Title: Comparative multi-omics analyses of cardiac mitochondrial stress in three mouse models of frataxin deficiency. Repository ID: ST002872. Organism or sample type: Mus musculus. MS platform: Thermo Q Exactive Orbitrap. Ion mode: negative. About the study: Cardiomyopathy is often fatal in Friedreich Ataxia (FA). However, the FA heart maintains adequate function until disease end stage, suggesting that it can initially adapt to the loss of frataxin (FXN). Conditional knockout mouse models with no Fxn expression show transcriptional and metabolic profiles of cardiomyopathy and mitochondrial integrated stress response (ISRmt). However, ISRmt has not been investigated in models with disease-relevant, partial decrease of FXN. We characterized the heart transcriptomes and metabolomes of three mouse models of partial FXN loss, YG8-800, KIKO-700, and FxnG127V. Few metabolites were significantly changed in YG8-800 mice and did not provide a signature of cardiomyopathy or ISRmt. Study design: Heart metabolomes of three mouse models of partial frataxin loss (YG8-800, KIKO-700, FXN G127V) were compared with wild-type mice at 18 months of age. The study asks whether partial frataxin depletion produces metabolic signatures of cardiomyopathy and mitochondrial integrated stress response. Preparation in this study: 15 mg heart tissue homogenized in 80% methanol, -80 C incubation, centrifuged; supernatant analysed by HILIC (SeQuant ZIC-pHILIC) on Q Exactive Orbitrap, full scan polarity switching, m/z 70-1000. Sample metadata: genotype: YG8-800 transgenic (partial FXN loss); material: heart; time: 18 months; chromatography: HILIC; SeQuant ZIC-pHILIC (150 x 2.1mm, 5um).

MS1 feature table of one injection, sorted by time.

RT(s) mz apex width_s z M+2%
441 82.954 8.4e4 12 - -
441 306.156 6.0e4 13 - -
441 133.052 4.8e4 13 - -
441 84.951 3.2e4 12 - -
441 131.084 2.8e4 9 - -
443 212.090 2.0e5 10 - -
443 215.065 5.6e4 9 - -
443 167.932 4.0e4 9 - -
443 188.046 3.8e4 9 - -
443 274.981 3.5e4 8 - -
443 283.164 2.9e4 6 - -
443 436.105 2.2e4 8 - -
444 354.102 3.4e4 9 - -
444 147.066 3.1e4 13 - -
444 220.945 2.0e4 21 - -
445 204.970 5.5e4 71 - -
447 160.061 1.3e5 10 - -
447 242.065 7.0e4 9 - -
448 145.051 1.8e5 14 - -
448 131.054 3.1e4 16 - -
448 174.992 2.2e4 58 - -
449 148.007 3.0e4 12 - -
449 203.030 2.5e4 79 - -
450 166.025 2.7e4 23 - -
450 330.060 2.1e4 43 - -
452 169.062 1.5e5 12 - -
452 286.974 3.1e4 51 - -
453 246.981 1.1e5 71 - -
453 141.012 4.3e4 42 - -
453 188.000 3.3e4 9 - -
453 270.003 3.0e4 8 - -
454 248.021 8.4e4 12 - -
454 250.995 7.1e4 12 - -
454 358.045 6.8e4 9 - -
454 284.030 3.6e4 60 - -
454 167.017 2.6e4 12 - -
454 79.957 2.5e4 25 - -
454 410.987 2.0e4 17 - -
456 223.020 2.5e5 104 - -
456 190.018 6.7e4 12 - -
456 216.088 3.7e4 11 - -
456 340.034 2.2e4 9 - -
457 248.058 3.5e4 43 - -
457 292.031 2.9e4 38 - -
458 154.947 2.2e4 44 - -
460 114.936 8.3e4 8 - -
460 173.045 8.3e4 16 - -
460 125.900 2.7e4 31 - -
460 236.023 2.1e4 8 - -
461 174.012 4.6e4 44 - -
461 256.020 3.3e4 33 - -
461 288.120 2.6e4 10 - -
461 345.094 2.6e4 17 - -
462 285.086 2.1e5 12 1 -
462 226.057 6.8e4 12 - -
462 302.099 5.1e4 12 - -
462 307.068 3.9e4 16 - -
462 261.041 3.2e4 13 - -
462 355.067 2.6e4 8 - -
462 389.071 2.5e4 10 - -
462 278.055 2.2e4 8 - -
462 263.054 2.2e4 9 - -
462 427.097 2.1e4 14 - -
464 228.009 1.0e5 61 - -
464 94.990 8.4e4 12 - -
464 367.089 7.5e4 12 - -
464 282.119 5.7e4 17 - -
464 373.078 4.8e4 10 - -
464 287.017 4.6e4 8 - -
464 278.031 3.0e4 9 - -
464 347.025 2.5e4 33 - -
464 225.064 2.2e4 10 - -
464 245.064 2.1e4 9 - -
465 190.036 2.3e5 64 1 -
465 312.112 1.2e5 9 - -
465 145.014 7.9e4 67 - -
465 290.055 5.1e4 12 - -
465 165.077 4.8e4 12 - -
465 371.149 4.3e4 10 - -
465 150.019 4.3e4 485 - -
465 208.000 3.5e4 18 - -
466 230.047 2.4e5 13 1 -
466 233.021 9.6e4 12 - -
466 340.071 6.6e4 10 - -
466 206.002 5.0e4 12 - -
466 312.050 5.0e4 10 - -
466 319.077 4.9e4 9 - -
466 372.058 4.4e4 12 - -
466 454.061 2.7e4 12 - -
466 322.009 2.2e4 7 - -
466 536.064 2.2e4 10 - -
467 322.060 4.7e4 10 - -
467 188.036 4.2e4 14 - -
467 141.012 3.5e4 34 - -
467 370.045 2.2e4 8 - -
467 144.002 2.2e4 61 - -
469 179.017 2.6e4 8 - -
470 236.992 4.9e4 60 - -
470 262.995 3.0e4 10 - -
470 173.957 2.9e4 46 - -
470 200.000 2.9e4 9 - -
470 260.021 2.9e4 11 - -
471 143.021 5.2e4 278 - -
471 119.031 3.1e4 13 - -
471 237.008 2.8e4 41 - -
471 150.042 2.7e4 20 - -
471 179.014 2.3e4 121 - -
471 218.006 2.0e4 8 - -
473 255.012 2.2e4 34 - -
474 381.008 2.8e4 85 - -
474 177.033 2.5e4 39 - -
474 177.048 2.4e4 20 - -
474 352.091 2.3e4 33 - -
474 469.029 2.2e4 65 - -
475 172.958 2.5e5 69 - -
475 232.979 5.0e4 69 - -
477 195.906 4.6e4 25 - -
477 141.011 4.0e4 35 - -
477 242.065 2.7e4 7 - -
479 305.023 1.4e5 74 - -
479 352.105 9.0e4 102 - -
479 447.035 8.6e4 32 1 -
479 263.012 7.1e4 74 - -
479 463.011 3.2e4 43 - -
479 529.037 3.0e4 31 - -
479 258.984 2.9e4 22 - -
479 368.977 2.2e4 56 - -
479 362.982 2.0e4 31 - -
479 272.883 2.0e4 13 - -
481 313.039 8.3e4 19 - -
481 290.945 6.3e4 35 - -
481 328.984 4.8e4 64 - -
481 337.015 2.4e4 37 - -
481 340.987 2.0e4 48 - -
482 187.032 9.5e4 8 - -
482 299.006 4.1e4 48 - -
482 343.049 3.6e4 15 - -
482 274.112 3.2e4 5 - -
482 395.042 3.1e4 18 - -
482 208.054 2.5e4 103 - -
482 201.113 2.4e4 46 - -
482 112.012 2.2e4 48 - -
483 146.082 6.1e4 13 - -
483 149.988 5.5e4 136 - -
483 247.013 5.2e4 11 - -
483 328.045 3.8e4 9 - -
483 366.033 3.3e4 46 - -
483 163.999 2.6e4 22 - -
484 115.020 2.4e5 11 - -
484 122.025 1.7e5 10 - -
484 296.073 1.4e5 14 - -
484 270.975 1.3e5 14 - -
484 129.017 1.1e5 17 - -
484 128.072 8.2e4 13 - -
484 217.083 3.9e4 6 - -
484 283.041 3.5e4 11 - -
484 215.129 3.2e4 8 - -
484 217.012 3.2e4 11 - -
484 157.013 3.2e4 27 - -
484 100.012 2.7e4 14 - -
486 233.078 2.5e5 11 1 -
486 269.055 1.9e5 13 - -
486 261.046 1.7e5 13 - -
486 143.046 1.3e5 14 - -
486 174.002 1.0e5 15 - -
486 300.112 8.0e4 10 - -
486 263.040 7.8e4 15 - -
486 345.015 6.7e4 66 - -
486 271.052 5.8e4 13 - -
486 192.998 5.6e4 11 - -
486 293.033 4.1e4 9 - -
486 269.979 3.7e4 13 - -
486 298.989 3.5e4 6 - -
487 71.014 9.2e4 17 - -
487 125.001 8.9e4 13 - -
487 287.990 8.1e4 13 - -
487 291.057 6.5e4 9 - -
487 114.024 6.1e4 13 - -
487 186.976 4.0e4 8 - -
487 925.709 3.6e4 9 - -
487 211.020 3.1e4 9 - -
487 126.998 3.0e4 10 - -
488 146.983 8.0e4 13 - -
488 281.051 8.0e4 17 - -
488 186.973 4.4e4 11 - -
488 203.014 3.3e4 8 - -
488 323.109 3.0e4 8 - -
490 222.098 2.1e5 10 1 -
490 231.036 2.1e5 18 1 -
490 365.031 1.6e5 74 - -
490 320.116 2.6e4 8 - -
490 133.031 2.6e4 13 - -
490 228.085 2.5e4 13 - -
490 410.987 2.5e4 17 - -
490 162.031 2.4e4 101 - -
491 89.028 2.9e5 13 - -
491 258.075 1.7e5 11 - -
491 285.094 8.7e4 9 - -
491 223.039 5.2e4 8 - -
491 260.072 4.7e4 11 - -
491 262.098 2.5e4 8 - -
491 152.072 2.5e4 108 - -
492 264.052 9.3e4 10 - -
492 255.109 5.3e4 6 - -
492 434.108 3.7e4 71 - -
492 145.087 2.1e4 100 - -
493 263.094 1.0e5 9 - -
493 195.906 5.0e4 14 - -
493 136.892 4.9e4 38 - -
493 281.248 2.8e4 113 - -
493 292.031 2.6e4 19 - -
495 225.098 2.2e5 10 1 -
495 134.895 1.3e5 49 - -
495 228.072 8.4e4 10 - -
495 172.062 5.4e4 13 - -
495 217.035 4.1e4 8 - -
495 262.955 2.9e4 19 - -
495 272.883 2.4e4 15 - -
495 135.895 2.1e4 13 - -
495 107.025 2.0e4 30 - -
495 339.146 2.0e4 5 - -
495 147.946 2.0e4 67 - -
495 204.031 2.0e4 10 - -
496 94.972 9.7e4 260 - -
496 194.046 8.1e4 11 - -
496 387.026 6.5e4 70 - -
496 147.066 6.2e4 11 - -
496 117.929 5.3e4 20 - -
496 210.931 4.4e4 19 - -
496 504.093 3.8e4 8 - -
496 285.026 3.7e4 42 - -
496 346.055 3.4e4 10 - -
496 138.031 2.9e4 19 - -
496 240.008 2.8e4 9 - -
496 267.027 2.7e4 8 - -
496 83.014 2.6e4 19 - -
496 76.012 2.3e4 114 - -
496 224.023 2.2e4 34 - -
497 282.156 5.8e4 9 - -
497 255.133 2.9e4 5 - -
497 280.978 2.5e4 23 - -
497 280.078 2.0e4 8 - -
498 208.934 1.1e5 18 - -
498 258.083 6.5e4 11 - -
498 340.086 5.3e4 11 - -
498 174.030 4.2e4 10 - -
498 227.015 3.7e4 11 - -
498 119.038 3.7e4 98 - -
498 422.089 3.3e4 11 - -
498 130.041 2.7e4 27 - -
498 253.093 2.6e4 8 - -
498 168.005 2.5e4 18 - -
498 154.947 2.5e4 11 - -
500 198.075 2.0e5 10 - -
500 201.049 6.3e4 13 - -
500 313.114 3.8e4 10 - -
500 168.078 3.8e4 11 - -
500 289.069 2.4e4 6 - -
500 198.975 2.1e4 42 - -
501 116.068 3.0e4 8 - -
501 199.097 2.9e4 129 - -
502 316.088 2.7e4 9 - -
502 138.988 2.4e4 35 - -
504 184.073 1.2e5 9 - -
504 172.015 2.8e4 8 - -
504 97.041 2.6e4 92 - -
504 153.056 2.1e4 10 - -
504 235.039 2.0e4 5 - -
505 196.059 9.0e4 10 - -
505 203.104 8.6e4 10 - -
505 256.068 5.4e4 9 - -
505 256.019 4.4e4 29 - -
505 141.011 3.9e4 32 - -
505 338.071 3.9e4 11 - -
505 502.077 2.5e4 8 - -
505 177.032 2.4e4 55 - -
505 159.077 2.3e4 10 - -
505 125.044 2.2e4 30 - -
505 174.992 2.1e4 35 - -
506 199.033 7.9e4 9 - -
506 282.084 7.9e4 13 - -
506 420.074 2.4e4 9 - -
506 117.039 2.1e4 24 - -
507 222.135 2.2e5 14 1 -
507 283.028 2.2e5 102 - -
507 217.083 1.3e5 10 - -
507 176.981 4.1e4 76 - -
507 228.084 2.1e4 5 - -
507 178.978 2.0e4 57 - -
509 253.031 1.6e5 68 - -
509 187.038 6.5e4 14 - -
509 101.981 5.1e4 21 - -
509 162.077 2.1e4 8 - -
509 138.003 2.0e4 44 - -
510 211.082 5.7e4 13 - -
510 149.990 3.6e4 69 - -
510 189.035 2.6e4 13 - -
510 307.998 2.6e4 15 - -
511 119.947 1.3e5 25 - -
511 237.091 5.5e4 10 - -
511 214.057 5.5e4 11 - -
511 121.944 4.3e4 23 - -
511 162.940 2.5e4 13 - -
511 249.956 2.0e4 14 - -
512 148.970 6.9e4 13 - -
512 273.076 5.9e4 19 - -
512 286.003 5.8e4 14 - -
512 236.980 4.6e4 10 - -
512 225.994 4.4e4 16 - -
512 147.963 4.1e4 13 - -
512 368.006 4.0e4 13 - -
512 322.114 3.6e4 11 - -
512 209.949 2.9e4 8 - -
512 313.931 2.7e4 20 - -
512 168.066 2.3e4 37 - -
512 450.009 2.2e4 11 - -
512 236.953 2.0e4 19 - -
514 189.088 1.2e5 11 - -
514 204.000 9.8e4 13 - -
514 274.066 3.1e4 6 - -
515 89.002 6.0e4 19 - -
515 290.136 5.3e4 9 - -
515 89.046 4.5e4 11 - -
515 253.996 3.6e4 9 - -
515 125.900 2.2e4 18 - -
516 235.953 1.8e5 24 - -
516 213.124 9.5e4 12 - -
516 320.062 6.2e4 16 - -
516 185.994 5.5e4 10 - -
516 263.117 4.7e4 10 - -
516 279.060 4.4e4 6 - -
516 270.047 4.0e4 10 - -
516 352.050 2.9e4 7 - -
516 187.991 2.3e4 6 - -
517 210.038 2.5e5 10 1 -
517 292.041 4.8e4 9 - -
517 302.000 3.1e4 10 - -
517 125.900 2.6e4 15 - -
517 146.011 2.4e4 34 - -
517 273.146 2.2e4 6 - -
519 236.992 5.0e4 39 - -
519 128.030 2.6e4 11 - -
520 195.044 1.6e5 9 - -
520 89.027 9.5e4 21 - -
520 280.069 4.2e4 11 - -
520 284.030 3.7e4 37 - -
520 92.034 2.1e4 79 - -
521 149.045 3.7e4 9 - -
521 343.037 2.1e4 20 - -
522 190.014 6.2e4 320 - -
522 210.931 3.3e4 7 - -
522 384.112 2.7e4 7 - -
524 152.023 8.8e4 10 - -
524 208.935 6.3e4 9 - -
524 325.040 2.6e4 7 - -
524 108.020 2.3e4 16 - -
525 155.010 1.7e5 7 - -
525 226.012 1.1e5 29 - -
525 265.030 8.4e4 16 - -
525 347.034 5.0e4 9 - -
525 253.050 5.0e4 6 - -
525 302.052 4.5e4 17 - -
525 187.010 3.2e4 46 - -
525 384.125 3.2e4 19 - -
525 169.025 2.0e4 53 - -
526 302.122 2.6e5 17 1 -
526 225.055 1.3e5 7 - -
526 228.009 3.9e4 30 - -
526 278.078 3.6e4 17 - -
526 243.036 2.6e4 14 - -
526 116.043 2.3e4 226 - -
526 545.231 2.2e4 9 - -
526 158.983 2.1e4 15 - -
526 431.206 2.0e4 10 - -
527 208.986 2.4e5 15 1 34
527 127.001 1.8e5 43 - -
527 187.109 1.6e5 9 - -
527 187.072 1.6e5 15 - -
527 131.010 6.7e4 7 - -
527 253.093 6.5e4 10 - -
527 180.033 6.5e4 11 - -
527 362.131 5.4e4 17 - -
527 171.041 3.4e4 19 - -
527 193.072 2.7e4 12 - -
527 185.118 2.4e4 116 - -
527 83.014 2.0e4 43 - -
529 206.103 2.8e5 9 1 -
529 114.936 9.4e4 96 - -
529 624.334 3.3e4 7 - -
529 184.073 3.0e4 14 - -
529 272.125 2.6e4 9 - -
529 211.036 2.4e4 86 - -
529 124.052 2.3e4 89 - -
529 238.128 2.3e4 11 - -
529 357.180 2.1e4 5 - -
529 157.014 2.0e4 41 - -
530 196.074 2.3e5 12 1 33
530 94.981 1.7e5 15 - -
530 379.245 1.1e5 10 1 -
530 223.093 1.0e5 12 - -
